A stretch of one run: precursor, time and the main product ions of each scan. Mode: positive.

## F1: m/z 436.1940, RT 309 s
89.065,"59"
112.115,"73"
114.098,"92"
121.069,"44"
150.097,"64"
179.111,"99"
186.030,"59"
219.110,"49"
228.173,"60"
259.174,"59"
278.219,"70"
293.129,"45"
322.088,"51"
323.222,"62"
329.177,"67"
335.236,"63"
350.081,"51"
396.184,"51"
400.248,"100"
407.213,"53"
419.170,"58"
419.212,"66"

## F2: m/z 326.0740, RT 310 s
85.033,"6"
103.055,"8"
105.071,"9"
107.056,"10"
120.047,"54"
121.029,"100"
122.035,"7"
133.063,"57"
134.067,"8"
135.078,"7"
143.046,"18"
146.027,"10"
161.058,"42"
161.067,"43"
172.039,"6"
181.068,"6"
194.114,"11"
207.116,"6"
208.174,"12"
237.154,"6"
250.164,"8"
254.075,"7"

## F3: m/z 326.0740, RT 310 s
85.030,"11"
115.057,"15"
120.046,"22"
121.025,"11"
121.034,"82"
129.023,"9"
133.068,"100"
143.052,"27"
145.103,"13"
161.059,"12"
161.066,"24"
170.031,"11"
179.069,"9"
206.060,"9"
227.102,"15"
229.086,"11"
243.056,"17"
264.987,"11"
281.153,"11"
281.213,"10"
285.094,"12"
285.126,"12"

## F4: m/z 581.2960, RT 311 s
173.127,"51"
277.169,"42"
281.078,"42"
299.113,"100"
309.098,"42"
335.191,"42"
343.128,"54"
351.116,"59"
379.793,"85"
397.184,"61"
426.692,"49"
428.724,"76"
450.340,"56"
453.175,"47"
479.272,"49"
494.285,"56"
520.121,"100"
526.388,"73"
536.757,"95"
541.259,"83"
562.404,"56"
564.280,"63"

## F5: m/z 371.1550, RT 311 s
105.074,"26"
137.082,"16"
139.075,"13"
161.064,"19"
203.139,"16"
247.158,"25"
249.118,"14"
284.065,"13"
294.054,"19"
301.137,"16"
310.161,"19"
310.255,"29"
325.134,"36"
330.053,"15"
331.188,"85"
335.208,"14"
336.160,"17"
343.151,"15"
353.178,"100"
354.177,"25"
354.186,"14"
354.229,"32"

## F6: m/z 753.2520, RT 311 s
133.082,"3"
191.128,"2"
193.051,"2"
285.073,"1"
304.198,"2"
314.130,"2"
327.032,"1"
368.083,"4"
423.192,"2"
441.371,"2"
452.235,"1"
483.369,"2"
489.137,"2"
520.120,"1"
532.824,"2"
550.847,"3"
625.789,"4"
626.320,"2"
696.500,"2"
736.396,"2"
738.800,"2"
753.263,"100"

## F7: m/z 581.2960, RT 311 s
97.063,"20"
115.097,"27"
172.124,"20"
186.114,"22"
187.075,"26"
209.178,"38"
254.123,"28"
273.097,"34"
337.087,"20"
373.253,"23"
380.266,"54"
381.233,"22"
392.393,"27"
458.828,"25"
509.310,"30"
517.394,"30"
537.289,"29"
541.262,"100"
541.324,"26"
546.315,"26"
563.279,"30"
564.393,"37"

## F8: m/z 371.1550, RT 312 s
109.069,"11"
114.095,"14"
119.087,"11"
129.092,"14"
161.132,"16"
189.154,"14"
199.111,"19"
208.101,"16"
219.155,"13"
244.116,"15"
269.159,"12"
275.215,"19"
293.090,"23"
311.220,"23"
330.174,"14"
330.194,"14"
331.178,"14"
331.193,"44"
344.160,"18"
353.174,"100"
353.218,"11"
354.175,"20"

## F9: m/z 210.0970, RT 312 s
88.954,"1"
96.023,"1"
111.046,"1"
112.081,"2"
126.056,"1"
131.934,"1"
140.964,"2"
146.099,"1"
150.078,"1"
153.113,"3"
165.070,"2"
180.075,"2"
180.085,"6"
182.097,"2"
194.098,"15"
194.118,"2"
195.074,"1"
195.081,"1"
195.105,"100"
196.098,"2"
196.112,"4"
208.113,"7"

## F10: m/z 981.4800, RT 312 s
263.084,"1"
266.197,"1"
291.064,"1"
351.086,"1"
362.163,"1"
415.129,"1"
490.207,"1"
662.736,"1"
693.270,"1"
703.835,"1"
716.299,"1"
720.416,"1"
733.665,"1"
745.361,"1"
755.726,"1"
780.429,"1"
791.017,"1"
831.551,"1"
891.385,"1"
900.293,"1"
909.427,"2"
981.470,"100"

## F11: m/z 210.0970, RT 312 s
80.052,"2"
81.071,"3"
86.970,"3"
91.058,"3"
93.070,"4"
105.070,"2"
112.991,"2"
119.084,"3"
122.099,"3"
127.055,"2"
133.105,"4"
143.077,"2"
150.090,"3"
153.071,"2"
169.072,"2"
180.083,"6"
181.101,"3"
182.098,"7"
194.096,"28"
195.105,"100"
196.113,"11"
208.132,"2"

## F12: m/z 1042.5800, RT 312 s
232.076,"42"
384.682,"58"
431.101,"68"
555.224,"42"
586.409,"40"
612.306,"68"
646.160,"56"
713.819,"42"
770.967,"44"
796.698,"58"
931.272,"44"
959.230,"100"
981.379,"46"
991.882,"42"
995.520,"70"
997.429,"74"
997.473,"86"
1000.486,"44"
1001.814,"40"
1017.249,"54"
1026.260,"44"
1026.288,"42"

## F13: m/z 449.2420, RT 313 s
89.063,"70"
109.032,"40"
133.065,"70"
151.112,"53"
171.102,"44"
189.095,"100"
216.970,"66"
243.140,"50"
243.175,"43"
249.095,"51"
255.173,"66"
268.043,"43"
273.142,"40"
289.129,"56"
309.142,"56"
315.099,"67"
315.189,"66"
369.127,"93"
371.217,"59"
372.219,"60"
405.223,"53"
409.066,"43"

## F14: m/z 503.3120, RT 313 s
95.084,"17"
105.080,"14"
119.087,"18"
121.104,"28"
153.072,"20"
189.057,"13"
189.167,"100"
203.183,"29"
207.152,"14"
207.174,"84"
216.188,"18"
231.183,"33"
249.187,"88"
287.208,"17"
314.120,"14"
382.041,"14"
439.320,"24"
467.260,"13"
467.320,"12"
485.278,"25"
485.305,"19"
485.335,"20"

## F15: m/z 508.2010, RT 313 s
149.136,"14"
153.104,"12"
173.174,"17"
193.125,"13"
196.138,"15"
224.041,"14"
244.128,"18"
245.124,"15"
248.055,"42"
257.060,"100"
299.167,"13"
300.116,"23"
337.238,"12"
347.088,"16"
351.108,"15"
366.185,"14"
376.210,"12"
404.087,"15"
415.086,"14"
415.207,"12"
465.227,"15"
491.276,"12"

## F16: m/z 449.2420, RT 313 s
115.101,"34"
127.008,"39"
131.082,"33"
132.049,"34"
165.065,"39"
175.059,"100"
182.154,"45"
191.075,"29"
199.153,"33"
260.056,"59"
305.199,"52"
308.110,"35"
340.746,"32"
380.115,"33"
389.162,"46"
405.207,"32"
407.169,"43"
414.279,"56"
431.145,"30"
431.213,"30"
432.197,"30"
432.329,"35"

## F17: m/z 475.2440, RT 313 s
150.099,"41"
171.089,"33"
177.103,"36"
212.153,"42"
213.143,"40"
249.164,"35"
255.152,"58"
275.136,"50"
297.158,"82"
322.116,"33"
327.195,"34"
335.221,"39"
347.156,"35"
357.106,"60"
363.988,"36"
421.256,"45"
435.224,"31"
438.283,"44"
439.244,"91"
457.261,"77"
458.267,"35"
475.242,"100"

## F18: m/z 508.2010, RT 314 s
129.012,"34"
145.052,"36"
147.031,"42"
195.015,"42"
245.084,"34"
248.055,"76"
257.060,"65"
318.130,"42"
337.240,"68"
347.221,"44"
349.066,"35"
353.165,"40"
378.143,"50"
415.215,"47"
445.197,"55"
447.204,"77"
465.211,"35"
476.655,"36"
486.780,"44"
491.173,"58"
491.215,"100"
508.194,"65"

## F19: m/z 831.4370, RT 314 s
153.092,"10"
175.147,"5"
205.162,"13"
207.140,"53"
219.136,"5"
235.164,"7"
235.174,"30"
236.178,"11"
237.149,"10"
247.172,"95"
248.174,"14"
255.162,"15"
265.180,"100"
266.187,"15"
283.181,"9"
283.192,"13"
283.204,"10"
519.323,"8"
537.337,"23"
537.353,"10"
538.342,"7"
538.360,"6"

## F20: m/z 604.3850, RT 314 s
112.117,"87"
133.089,"77"
238.094,"82"
244.068,"59"
305.226,"54"
312.090,"49"
356.234,"66"
357.149,"52"
359.026,"54"
371.188,"70"
386.195,"51"
442.272,"100"
448.065,"92"
519.654,"72"
523.935,"67"
527.092,"49"
539.361,"56"
547.224,"59"
561.325,"52"
574.208,"52"
586.381,"59"
587.343,"95"

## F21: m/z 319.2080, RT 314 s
98.107,"7"
107.084,"5"
109.077,"7"
121.036,"5"
121.044,"6"
135.057,"4"
137.071,"100"
138.075,"4"
154.067,"4"
155.081,"6"
155.089,"17"
174.086,"4"
186.063,"11"
191.998,"6"
207.074,"9"
219.081,"4"
219.135,"5"
219.152,"15"
219.171,"7"
221.074,"5"
237.159,"78"
241.161,"9"

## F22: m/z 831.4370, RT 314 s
205.154,"4"
205.163,"6"
207.137,"41"
207.146,"14"
219.149,"4"
221.161,"4"
235.169,"16"
235.180,"5"
237.152,"17"
247.170,"100"
248.176,"12"
255.166,"5"
265.181,"95"
266.185,"15"
283.188,"25"
283.201,"21"
501.311,"4"
501.333,"5"
519.317,"5"
519.344,"12"
537.344,"47"
538.340,"11"

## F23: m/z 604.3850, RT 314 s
113.115,"75"
155.075,"38"
231.139,"51"
263.144,"38"
277.013,"42"
295.101,"44"
318.096,"51"
320.090,"46"
330.188,"39"
332.917,"39"
356.314,"41"
398.793,"100"
409.142,"41"
409.169,"72"
434.152,"48"
442.269,"48"
442.302,"41"
443.288,"47"
498.246,"44"
565.626,"57"
576.909,"86"
587.384,"51"

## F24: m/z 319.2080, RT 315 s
135.080,"6"
137.072,"100"
138.083,"5"
148.084,"5"
155.076,"6"
155.086,"27"
159.081,"6"
165.094,"5"
192.067,"4"
197.138,"6"
200.125,"9"
203.106,"5"
219.150,"25"
236.070,"4"
237.164,"93"
238.155,"13"
241.134,"4"
260.113,"5"
273.190,"4"
290.237,"7"
293.052,"6"
301.145,"14"

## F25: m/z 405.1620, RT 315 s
104.049,"14"
121.101,"17"
149.064,"16"
173.117,"14"
180.082,"17"
196.092,"25"
212.165,"26"
267.175,"16"
277.180,"25"
278.197,"16"
283.070,"22"
303.200,"15"
317.132,"16"
343.048,"16"
345.182,"28"
347.146,"77"
347.173,"24"
363.095,"16"
365.195,"24"
387.185,"100"
388.181,"31"
388.207,"18"

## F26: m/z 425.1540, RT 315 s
104.107,"76"
113.941,"100"
114.091,"68"
131.091,"76"
143.093,"56"
161.095,"84"
189.167,"64"
223.143,"70"
263.131,"60"
271.166,"86"
281.201,"92"
283.140,"62"
287.179,"78"
300.184,"91"
304.179,"60"
307.088,"75"
363.250,"62"
385.162,"71"
397.164,"67"
407.199,"66"
407.211,"98"
407.235,"71"

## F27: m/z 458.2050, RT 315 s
100.079,"12"
100.118,"12"
112.115,"11"
115.016,"9"
123.088,"12"
133.090,"11"
161.098,"10"
167.081,"9"
182.062,"11"
207.069,"10"
217.155,"15"
249.175,"11"
277.080,"12"
281.166,"15"
335.201,"12"
377.221,"11"
405.248,"34"
423.252,"100"
429.246,"13"
440.235,"13"
441.250,"18"
447.269,"16"

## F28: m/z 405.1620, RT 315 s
123.111,"17"
125.099,"19"
196.091,"17"
196.105,"18"
199.150,"17"
218.055,"16"
225.077,"19"
239.081,"24"
251.039,"16"
258.227,"19"
337.236,"16"
345.189,"18"
347.135,"16"
361.157,"27"
384.687,"18"
387.183,"100"
387.220,"22"
388.150,"19"
388.182,"18"
388.193,"22"
388.254,"23"
405.157,"24"

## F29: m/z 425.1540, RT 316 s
80.052,"50"
103.080,"27"
118.090,"100"
142.087,"37"
157.107,"72"
184.075,"39"
201.068,"27"
247.148,"27"
260.123,"30"
283.117,"62"
290.098,"32"
343.315,"46"
349.200,"81"
364.182,"43"
380.220,"27"
385.164,"36"
390.266,"26"
398.172,"26"
399.205,"27"
405.743,"55"
407.206,"35"
407.280,"30"

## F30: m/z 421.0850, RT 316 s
147.126,"7"
149.025,"35"
161.137,"6"
171.010,"9"
207.068,"69"
208.074,"11"
215.065,"5"
216.055,"4"
223.119,"4"
229.050,"100"
230.050,"14"
230.065,"7"
239.145,"5"
265.099,"4"
265.112,"5"
266.109,"6"
306.059,"4"
307.058,"5"
333.169,"6"
363.176,"13"
377.194,"4"
403.291,"5"

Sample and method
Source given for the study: cover crops
Preparation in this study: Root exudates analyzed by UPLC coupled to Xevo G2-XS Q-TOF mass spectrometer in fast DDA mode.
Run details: material: root exudate
Dataset: CoverCrop RootExudates LCMS/MS DDA
